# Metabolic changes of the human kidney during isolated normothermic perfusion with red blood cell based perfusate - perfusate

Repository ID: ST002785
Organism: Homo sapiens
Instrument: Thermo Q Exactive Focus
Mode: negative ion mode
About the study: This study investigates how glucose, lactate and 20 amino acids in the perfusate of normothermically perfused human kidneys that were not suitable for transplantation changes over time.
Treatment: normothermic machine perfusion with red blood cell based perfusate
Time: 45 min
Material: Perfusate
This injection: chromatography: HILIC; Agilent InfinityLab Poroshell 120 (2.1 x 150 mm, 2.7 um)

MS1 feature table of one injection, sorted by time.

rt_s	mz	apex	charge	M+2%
313	115.021	2.2e5	-	-
314	217.052	3.5e4	-	-
314	92.059	7.1e4	-	-
314	105.019	4.5e4	-	-
315	89.001	2.1e5	-	-
315	207.139	3.9e4	-	-
316	377.112	6.4e4	-	-
316	187.001	3.5e4	-	-
317	92.058	1.3e5	-	-
317	163.008	5.7e4	-	-
317	105.019	4.2e4	-	-
317	169.087	3.9e4	-	-
317	392.959	3.6e4	-	-
318	185.154	4.6e4	-	-
318	89.047	2.5e5	-	-
319	90.019	8.5e4	-	-
319	191.107	5.7e4	-	-
319	156.056	3.7e4	-	-
319	323.058	3.4e4	-	-
319	161.913	2.2e5	-	-
319	378.105	3.4e4	-	-
320	160.022	3.7e4	-	-
320	89.006	3.4e4	-	-
320	89.002	2.6e5	-	-
320	92.010	1.5e5	-	-
320	148.980	1.4e5	-	-
320	105.019	4.7e4	-	-
320	243.968	4.6e4	-	-
320	174.002	1.6e5	-	-
320	761.577	5.0e4	-	-
321	89.002	2.4e5	-	-
321	192.998	4.7e4	-	-
321	190.123	3.4e4	-	-
321	167.837	9.6e4	-	-
321	216.014	3.8e4	-	-
322	138.037	6.5e4	-	-
322	89.007	4.9e4	-	-
322	262.006	3.4e4	-	-
322	89.042	5.9e4	-	-
322	213.186	4.4e4	-	-
322	92.053	3.6e4	-	-
323	89.047	2.7e5	-	-
323	316.061	4.6e4	-	-
323	89.046	1.6e5	-	-
324	115.021	3.0e5	-	-
324	115.921	1.1e5	-	-
324	125.001	1.1e5	-	-
324	191.062	1.1e5	-	-
324	186.972	4.1e4	-	-
325	379.120	1.9e5	-	-
325	172.031	6.6e4	-	-
325	145.050	6.5e4	-	-
325	114.024	5.6e4	-	-
325	89.002	2.9e5	-	-
325	118.031	2.0e5	-	-
325	189.981	4.7e4	-	-
325	246.978	3.9e4	-	-
325	206.055	3.7e4	-	-
326	188.949	1.4e5	-	-
326	249.078	5.8e4	-	-
326	186.975	4.6e4	-	-
326	189.983	4.3e4	-	-
326	180.078	6.1e4	-	-
327	89.047	2.7e5	-	-
327	270.975	6.2e4	-	-
327	156.012	3.8e4	-	-
327	174.040	3.5e4	-	-
327	135.027	1.2e5	-	-
327	183.069	1.2e5	-	-
327	117.034	5.5e4	-	-
327	149.993	2.0e5	-	-
327	272.097	6.9e4	-	-
328	93.038	7.0e4	-	-
328	203.044	6.2e4	-	-
328	89.002	2.8e5	-	-
328	207.058	2.8e5	-	-
328	280.083	5.2e4	-	-
328	289.985	4.0e4	-	-
328	129.019	3.5e4	-	-
328	202.041	9.6e4	-	-
328	290.999	3.9e4	-	-
328	140.009	3.7e4	-	-
328	134.030	3.6e4	-	-
329	188.022	1.6e5	-	-
329	128.011	7.0e4	-	-
329	254.124	4.3e4	-	-
329	89.047	3.0e5	-	-
329	213.004	7.8e4	-	-
329	92.058	1.6e5	-	-
329	89.004	6.6e4	-	-
329	126.998	4.6e4	-	-
330	288.986	2.7e5	-	-
330	177.012	1.0e5	-	-
330	292.923	4.7e4	-	-
330	190.123	4.3e4	-	-
330	287.989	6.6e4	-	-
330	191.959	7.9e4	-	-
330	208.062	5.2e4	-	-
330	71.014	4.4e4	-	-
331	94.038	3.3e5	-	-
331	169.834	9.8e4	-	-
331	194.093	6.3e4	-	-
331	185.012	3.1e5	-	-
331	145.077	1.4e5	-	-
331	291.996	1.4e5	-	-
331	181.063	1.3e5	-	-
332	188.052	2.5e5	-	-
332	172.088	1.5e5	-	-
332	217.011	7.7e4	-	-
332	217.956	6.4e4	-	-
332	135.045	6.3e4	-	-
332	147.056	5.0e4	-	-
332	180.059	2.1e5	-	-
332	251.115	7.1e4	-	-
332	186.972	4.1e4	-	-
333	277.074	7.1e4	-	-
333	89.001	2.9e5	-	-
333	92.010	1.7e5	-	-
333	220.022	8.1e4	-	-
333	184.073	6.6e4	-	-
333	221.012	5.8e4	-	-
333	211.008	4.6e4	-	-
333	314.982	3.5e4	-	-
334	118.031	2.1e5	-	-
334	170.082	2.0e5	1	-
334	158.956	9.3e4	-	-
334	162.982	7.0e4	-	-
334	211.082	3.7e4	-	-
334	89.047	2.9e5	-	-
335	171.831	5.7e4	-	-
335	89.006	4.7e4	-	-
335	93.040	3.9e4	-	-
335	89.042	5.6e4	-	-
335	224.022	5.5e4	-	-
335	92.053	3.7e4	-	-
335	276.135	4.9e4	-	-
335	105.019	4.8e4	-	-
335	283.030	3.6e4	-	-
336	118.005	4.9e4	-	-
336	239.103	4.7e4	-	-
336	256.129	3.6e4	-	-
336	179.034	3.8e4	-	-
337	214.946	1.2e5	-	-
337	228.205	4.3e4	-	-
337	92.057	1.6e5	-	-
338	118.031	1.9e5	-	-
338	144.066	1.3e5	-	-
338	89.006	5.4e4	-	-
338	190.124	3.8e4	-	-
338	89.047	2.8e5	-	-
339	159.075	9.7e4	-	-
339	114.024	6.0e4	-	-
339	89.047	2.6e5	-	-
339	151.061	1.7e5	-	-
339	201.122	1.0e5	-	-
339	241.092	4.6e4	-	-
340	195.066	7.5e4	-	-
340	154.052	3.9e4	-	-
340	248.080	3.9e4	-	-
340	151.990	6.8e4	-	-
340	253.119	6.3e4	-	-
340	105.019	3.8e4	-	-
341	187.001	3.6e4	-	-
341	308.088	4.7e4	-	-
341	186.923	3.4e4	-	-
342	89.046	1.9e5	-	-
342	269.087	1.2e5	-	-
342	105.019	4.8e4	-	-
342	89.002	2.4e5	-	-
342	92.010	1.4e5	-	-
342	131.061	4.8e4	-	-
343	237.005	6.5e4	-	-
344	89.047	2.3e5	-	-
344	92.058	1.3e5	-	-
344	89.006	4.3e4	-	-
344	160.954	9.3e4	-	-
346	89.047	1.7e5	-	-
346	92.058	1.2e5	-	-
346	152.035	9.4e4	-	-
346	89.002	2.1e5	-	-
347	89.047	2.2e5	-	-
347	89.001	1.9e5	-	-
348	92.011	1.2e5	-	-
348	164.091	5.6e4	-	-
348	132.035	3.8e4	-	-
348	89.042	3.5e4	-	-
351	89.002	1.7e5	-	-
352	89.047	1.6e5	-	-
353	89.046	1.5e5	-	-
353	161.108	1.2e5	-	-
353	215.138	5.7e4	-	-
353	134.080	4.0e4	-	-
354	92.059	8.1e4	-	-
354	133.031	1.3e5	-	-
355	89.002	1.8e5	-	-
355	181.050	4.5e4	-	-
356	89.047	1.4e5	-	-
356	92.058	8.0e4	-	-
358	157.011	6.3e4	-	-
360	92.011	7.6e4	-	-
